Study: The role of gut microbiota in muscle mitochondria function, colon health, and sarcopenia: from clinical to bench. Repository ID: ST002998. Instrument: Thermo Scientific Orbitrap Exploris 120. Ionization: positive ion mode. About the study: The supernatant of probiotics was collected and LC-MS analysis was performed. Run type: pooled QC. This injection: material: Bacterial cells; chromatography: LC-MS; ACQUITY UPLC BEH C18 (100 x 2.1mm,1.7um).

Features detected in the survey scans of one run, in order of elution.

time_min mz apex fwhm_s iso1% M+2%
4.79 264.2 5.4e5 5 - -
4.79 251.1 5.4e5 3 - -
4.80 713.9 8.9e5 3 - -
4.80 714.4 6.9e5 3 23 -
4.80 254.1 6.5e5 5 - -
4.80 188.2 5.2e5 36 - -
4.80 268.2 5.0e5 9 - -
4.80 604.6 4.8e5 3 - -
4.81 116.1 3.2e6 12 - -
4.81 523.3 2.2e6 4 24 -
4.81 224.1 1.2e6 6 - -
4.81 806.1 9.0e5 2 - -
4.81 697.5 8.4e5 3 - -
4.81 605.2 7.7e5 3 - -
4.81 904.4 6.5e5 3 68 -
4.81 904.9 5.8e5 3 - -
4.81 535.3 4.3e5 4 - -
4.82 158.1 4.5e6 8 7 -
4.82 157.1 1.7e6 8 - -
4.82 811.4 1.6e6 3 - -
4.82 811.1 1.0e6 5 72 -
4.82 811.7 9.0e5 3 - -
4.82 621.3 8.9e5 4 - -
4.82 266.7 7.9e5 3 - -
4.82 805.7 6.7e5 3 63 -
4.82 608.6 6.3e5 5 - -
4.82 292.2 5.8e5 6 - -
4.82 795.4 5.6e5 5 54 -
4.82 70.1 5.1e5 9 - -
4.83 197.1 1.1e6 6 - -
4.83 608.8 9.0e5 3 - -
4.83 816.8 8.1e5 3 - -
4.83 219.1 7.0e5 3 - -
4.83 371.2 6.9e5 5 - -
4.83 609.1 6.8e5 5 - -
4.83 816.4 6.6e5 5 51 -
4.83 609.3 6.0e5 3 - -
4.83 112.1 5.1e5 7 - -
4.83 806.4 4.4e5 8 - -
4.84 612.8 5.8e5 5 - -
4.84 998.0 4.7e5 3 - -
4.85 612.3 8.2e5 3 - -
4.85 328.2 7.3e5 4 - -
4.85 239.1 5.9e5 5 - -
4.85 447.9 5.9e5 3 - -
4.86 252.1 2.8e6 5 16 -
4.86 177.1 2.0e6 8 - -
4.88 129.1 2.9e6 4 - -
4.89 169.1 8.4e5 5 - -
4.89 314.2 8.0e5 5 - -
4.90 344.2 1.6e6 5 - -
4.90 358.2 6.5e5 6 - -
4.90 418.2 4.4e5 3 - -
4.91 492.3 7.5e5 10 - -
4.91 409.5 6.1e5 3 - -
4.91 467.9 4.6e5 5 - -
4.91 477.8 4.5e5 9 - -
4.92 491.8 1.6e6 9 - -
4.92 497.6 1.2e6 3 - -
4.93 165.6 1.0e6 4 - -
4.93 497.9 1.0e6 4 - -
4.93 399.2 6.8e5 3 - -
4.93 498.3 5.0e5 4 - -
4.94 834.6 2.0e6 3 31 -
4.94 834.9 1.7e6 3 - -
4.94 835.1 1.0e6 3 - -
4.94 834.4 8.7e5 3 72 -
4.94 830.6 7.9e5 3 - -
4.94 302.2 5.4e5 5 - -
4.94 875.0 4.7e5 3 - -
4.94 222.7 4.5e5 7 - -
4.95 838.6 1.6e6 3 15 -
4.95 838.9 1.5e6 3 15 -
4.95 838.4 1.0e6 3 53 -
4.95 839.1 8.3e5 3 - -
4.97 416.3 6.0e5 8 32 -
4.97 208.7 5.5e5 9 - -
4.97 388.3 4.4e5 7 26 -
4.98 251.2 1.1e6 5 - -
4.98 260.2 6.7e5 7 - -
4.98 379.2 6.5e5 4 17 -
4.99 185.1 7.0e5 14 - -
4.99 180.1 4.6e5 7 - -
5.00 161.1 2.7e6 5 - -
5.00 243.1 9.7e5 3 - -
5.00 511.3 9.6e5 4 28 -
5.00 257.2 6.5e5 7 - -
5.00 194.1 5.5e5 38 - -
5.00 214.6 4.9e5 4 - -
5.01 270.2 2.6e6 4 - -
5.01 256.2 1.0e6 4 - -
5.01 386.2 8.0e5 3 - -
5.01 270.7 6.6e5 3 - -
5.02 414.2 1.4e6 4 19 -
5.02 207.6 1.2e6 4 - -
5.02 341.2 9.3e5 7 - -
5.02 301.7 7.1e5 3 - -
5.02 285.2 5.6e5 20 - -
5.02 215.6 5.2e5 5 - -
5.03 459.7 5.0e5 3 - -
